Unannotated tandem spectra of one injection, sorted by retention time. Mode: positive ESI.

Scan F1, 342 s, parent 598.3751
124.050 999
122.059 200
125.051 66
363.163 65
123.058 51
596.353 49
307.095 45

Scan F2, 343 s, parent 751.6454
751.647 999
749.415 26
123.043 18
209.054 16
88.067 15
411.193 15
427.206 15
123.003 13
749.545 12
495.259 12
277.205 12
748.654 11
211.070 11
181.054 10
311.284 10
251.104 10
312.288 10
271.096 9

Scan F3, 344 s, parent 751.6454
751.645 999
88.068 35
237.091 20
749.408 16
749.533 15
209.055 15
312.288 12
251.110 12
159.086 12
748.624 12
123.005 12
137.024 11
369.165 10
365.187 10
393.218 9
428.217 9
427.220 9
327.120 9

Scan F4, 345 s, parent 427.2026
427.203 999
142.904 231
237.088 177
385.173 77
425.206 75
181.056 72
193.060 68
123.003 58
209.052 55
195.072 54
295.130 51
109.025 48
124.049 47
179.037 45
347.241 38
179.078 35
137.062 34
183.033 34

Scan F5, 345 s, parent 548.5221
195.096 999
133.051 430
89.016 279
177.083 162
151.063 101
196.101 70
363.160 62
107.029 56
323.126 54
237.084 47
123.006 44
137.022 43
545.405 42
546.454 41

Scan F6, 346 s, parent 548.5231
195.096 999
133.050 359
89.016 197
177.083 93
196.100 84
151.064 70
107.030 61
123.004 60
363.159 43

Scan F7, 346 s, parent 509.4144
509.413 999
253.157 112
507.288 30
507.324 27
427.205 17
369.287 15
123.003 13
254.159 13
237.088 11
195.068 10
267.102 9
221.092 8
370.294 8
307.132 8
321.149 7
422.223 7
451.222 6
271.167 6

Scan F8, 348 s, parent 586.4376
474.307 999
418.242 375
530.373 355
475.311 324
531.375 139
362.175 116
586.439 107
419.246 104
306.110 46
476.311 45

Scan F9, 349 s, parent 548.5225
195.096 999
133.050 469
89.016 292
151.064 112
196.101 79
107.029 69
545.407 68
85.056 66
123.005 65
545.272 57
255.101 55
167.074 53
193.057 53
123.042 50
179.043 50
281.119 47
177.084 46
293.159 46

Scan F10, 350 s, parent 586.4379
474.309 999
530.375 364
475.314 325
418.241 311
209.053 151
362.174 128
419.245 123
583.485 117
531.368 116
137.024 104
123.006 101
255.097 95
306.111 93
325.147 91
223.070 85
329.144 84
267.103 78
181.053 75

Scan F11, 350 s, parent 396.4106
396.410 999
340.342 159
130.123 148
284.279 80
209.053 60
394.341 58
123.004 51
109.063 38
394.206 38
311.128 37
221.094 31
267.100 31
179.037 30
341.343 27
123.042 26
337.145 26
375.159 26
121.023 25

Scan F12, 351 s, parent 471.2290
471.232 999
469.306 155
307.092 138
142.904 94
363.159 87
251.025 86
123.002 71
97.022 44
209.051 42
391.267 39
468.541 38
251.104 33
469.233 33
197.055 31
147.083 31
255.104 29
139.040 27
211.066 27

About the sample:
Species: Pseudo-nitzschia multistriata
MS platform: impact HD
Material: culture supernatant (exometabolome)
Extract: methanol; C18 solid phase extraction
Dataset: Pseudo-nitzschia multistriata
Keywords: Pseudo-nitzschia, Natural Products, Endometabolome, Exometabolome
